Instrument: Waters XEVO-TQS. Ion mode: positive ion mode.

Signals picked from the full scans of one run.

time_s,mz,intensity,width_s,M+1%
1119,150.060,8.9e6,218,-
1119,126.052,5.3e6,130,-
1122,137.256,9.3e6,139,-
1125,135.527,1.3e7,117,-
1125,125.092,1.0e7,348,-
1125,125.220,1.0e7,361,-
1125,132.134,9.7e6,285,-
1125,192.251,5.7e6,212,-
1125,192.315,5.4e6,231,-
1129,137.128,1.1e7,123,-
1129,150.253,7.9e6,259,-
1129,124.771,7.4e6,418,-
1129,336.868,5.8e6,180,-
1129,137.384,5.2e6,127,-
1132,136.104,1.1e8,130,-
1132,136.296,9.0e7,133,-
1132,135.719,8.1e7,130,-
1132,136.360,6.6e7,123,-
1132,135.655,6.4e7,139,-
1132,136.424,3.6e7,117,-
1132,136.488,1.5e7,114,-
1132,136.936,1.1e7,123,-
1132,131.750,7.6e6,250,-
1132,149.676,6.1e6,231,-
1132,345.830,6.1e6,361,-
1132,275.092,5.8e6,313,-
1135,135.591,4.3e7,130,-
1135,132.262,9.4e6,247,-
1135,346.214,7.0e6,443,-
1135,346.342,6.4e6,187,-
1135,147.308,5.1e6,35,-
1138,135.911,1.0e8,133,-
1138,137.000,1.0e7,152,-
1138,345.766,5.9e6,402,-
1141,136.872,9.5e6,146,-
1141,136.744,9.2e6,114,-
1141,149.868,8.1e6,335,-
1141,132.390,6.2e6,237,-
1141,274.900,5.5e6,291,-
1144,136.040,1.1e8,133,-
1144,136.168,1.1e8,127,-
1144,136.232,1.0e8,123,-
1144,135.783,9.2e7,133,-
1144,137.192,1.2e7,123,-
1144,137.064,1.1e7,108,-
1144,136.680,9.0e6,123,-
1144,345.894,7.2e6,427,-
1144,192.187,6.8e6,288,-
1148,137.320,8.1e6,127,-
1148,125.348,8.1e6,335,-
1151,124.003,1.9e7,418,-
1151,150.381,6.1e6,136,-
1151,125.412,5.5e6,149,-
1154,132.006,1.0e7,244,-
1154,124.835,8.8e6,402,-
1154,209.920,5.7e6,263,-
1154,59.979,5.2e6,130,-
1157,278.933,8.2e6,449,-
1157,131.686,7.1e6,168,-
1157,243.211,6.8e6,326,-
1157,337.124,5.9e6,187,-
1157,192.059,5.7e6,389,-
1157,209.984,5.5e6,228,-
1157,354.088,5.3e6,57,-
1157,223.877,5.1e6,38,-
1157,201.214,5.0e6,25,-
1160,279.253,7.3e6,414,-
1160,149.740,6.8e6,313,-
1160,274.836,6.7e6,259,-
1160,278.677,5.9e6,395,-
1163,295.129,6.2e6,133,-
1163,279.381,5.6e6,332,-
1163,136.616,5.3e6,111,-
1163,345.702,5.2e6,294,-
1167,132.198,1.0e7,237,-
1167,210.176,6.2e6,149,-
1167,312.926,5.0e6,54,-
1170,132.070,9.8e6,278,-
1170,279.125,7.3e6,449,-
1170,275.220,5.7e6,285,-
1170,274.964,5.5e6,275,-
1170,126.116,5.1e6,165,-
1173,124.323,1.5e7,427,-
1176,131.814,9.0e6,313,-
1176,275.156,7.1e6,202,-
1179,125.156,1.0e7,367,-
1179,139.241,6.0e6,202,-
1182,194.940,5.2e6,66,-
1186,123.875,1.6e7,418,-
1186,125.284,8.6e6,430,-
1186,97.817,5.4e6,28,-
1186,155.310,5.2e6,193,-
1189,124.387,1.0e7,427,-
1189,191.931,5.4e6,348,-
1195,149.804,7.3e6,348,-
1195,98.202,5.5e6,130,-
1195,166.898,5.2e6,92,-
1195,126.244,5.0e6,73,-
1198,226.437,7.7e6,244,-
1198,210.048,6.4e6,209,-
1198,225.605,6.4e6,158,-
1198,142.314,5.3e6,35,-
1201,191.867,5.3e6,240,-
1205,207.039,5.1e6,63,-
1208,278.997,8.5e6,468,-
1211,124.067,1.9e7,430,-
1211,313.118,5.1e6,76,-
1214,225.669,8.8e6,297,-
1214,346.150,6.8e6,408,-
1214,242.954,6.5e6,212,-
1214,243.082,6.4e6,269,-
1217,210.112,5.8e6,206,-
1217,243.403,5.3e6,142,-
1220,226.373,8.6e6,310,-
1220,121.826,7.7e6,399,-
1220,192.123,5.9e6,272,-
1220,275.284,5.2e6,266,-
1224,124.900,9.8e6,399,-
1224,275.028,5.7e6,307,-
1227,124.707,7.1e6,380,-
1227,243.147,6.3e6,358,-
1227,185.080,5.1e6,22,-
1233,121.762,6.9e6,354,-
1233,364.075,5.2e6,111,-
1236,278.741,6.9e6,383,-
1239,81.619,5.0e6,19,-
1246,102.107,6.2e6,25,-
1252,209.984,5.3e6,73,-
1255,145.899,5.8e6,259,-
1255,211.969,5.1e6,32,-
1258,145.387,6.5e6,272,-
1258,242.826,6.3e6,221,-
1261,121.698,5.6e6,367,-
1261,243.339,5.2e6,177,-
1265,165.682,6.4e6,313,-
1265,242.762,5.6e6,187,-
1265,101.979,5.3e6,51,-
1268,185.272,5.0e6,19,-
1271,243.018,6.0e6,228,-
1271,185.208,5.2e6,28,-
1274,124.451,5.2e6,237,-
1274,210.240,5.2e6,155,-
1280,81.811,5.6e6,51,-
1280,146.219,5.0e6,158,-
1284,147.308,8.1e6,253,-
1284,185.080,5.5e6,38,-
1287,124.195,1.7e7,443,-
1287,145.963,6.0e6,184,-
1290,81.107,5.2e6,60,-
1293,243.275,6.3e6,339,-
1293,168.051,5.2e6,44,-
1293,182.327,5.2e6,155,-
1293,309.725,4.9e6,25,-
1299,183.416,5.4e6,47,-
1303,81.363,9.5e6,158,-
1303,145.771,5.2e6,22,-
1303,210.497,5.1e6,73,-
1306,279.317,5.8e6,44,-
1309,122.339,6.5e6,392,-
1312,243.339,5.4e6,35,-
1318,81.811,6.5e6,117,-
1318,243.018,5.3e6,95,-
1322,146.091,5.2e6,190,-
1325,310.173,7.0e6,54,-
1325,303.836,5.1e6,32,-
1328,226.437,5.2e6,82,-
1334,102.235,6.5e6,221,-
1334,346.278,5.7e6,63,-
1337,145.771,5.4e6,25,-
1337,346.342,5.0e6,41,-
1337,167.795,5.0e6,89,-
1341,81.171,9.4e6,206,-
1341,192.123,5.2e6,28,-
1341,184.696,5.0e6,16,-
1344,142.826,6.2e6,51,-
1347,192.251,5.3e6,60,-
1347,207.039,5.0e6,25,-
1350,242.890,6.7e6,323,-
1350,181.751,5.4e6,111,-
1350,203.646,5.2e6,54,-
1353,81.299,9.3e6,174,-
1353,146.155,5.3e6,161,-
1353,155.310,5.0e6,66,-
1356,102.107,8.3e6,206,-
1356,101.851,7.8e6,16,-
1356,216.835,5.4e6,85,-
1356,303.900,5.0e6,19,-
1360,81.235,9.7e6,190,-
1360,333.347,5.7e6,32,-
1360,90.711,5.2e6,66,-
1363,360.042,5.9e6,57,-
1366,81.555,1.0e7,79,-
1366,81.491,9.0e6,202,-
1366,102.171,6.9e6,190,-
1366,101.915,6.3e6,209,-
1366,252.813,5.4e6,32,-
1369,81.683,9.8e6,193,-
1369,101.979,7.1e6,139,-
1369,101.723,5.6e6,82,-
1372,123.619,7.1e6,364,-
1375,81.619,1.1e7,171,-
1375,101.851,6.2e6,73,-
1375,279.317,5.5e6,38,-
1379,81.427,1.1e7,177,-
1379,211.905,5.6e6,168,-
1379,141.225,5.4e6,57,-
1382,305.052,5.8e6,19,-
1388,159.088,5.2e6,79,-
1388,187.129,5.0e6,35,-
1391,346.278,5.9e6,41,-
1391,102.299,5.8e6,123,-
1391,345.830,5.6e6,98,-
1394,185.336,7.4e6,89,-
1398,81.747,9.3e6,199,-
1398,81.107,6.8e6,158,-
1398,212.033,5.9e6,158,-
1401,102.043,7.0e6,199,-
1404,182.327,5.9e6,161,-
1407,158.960,5.1e6,92,-
1410,332.771,5.3e6,16,-
1410,253.261,5.1e6,44,-
1410,143.210,5.1e6,73,-
1410,158.896,5.1e6,28,-
1417,164.658,6.6e6,225,-
1420,217.219,5.9e6,221,-
1420,202.430,5.2e6,73,-
1423,304.348,6.6e6,60,-
1423,333.475,5.1e6,117,-
1426,333.411,5.0e6,51,-
1429,186.937,5.4e6,66,-
1429,278.805,5.1e6,66,-
1435,228.358,5.0e6,66,-
1439,142.698,5.5e6,13,-
1442,183.416,5.5e6,133,-
1442,202.558,5.4e6,28,-
1442,310.301,5.4e6,28,-
1445,217.283,5.5e6,85,-
1451,176.758,5.3e6,57,-
1454,140.649,5.3e6,47,-
1461,186.809,4.9e6,66,-
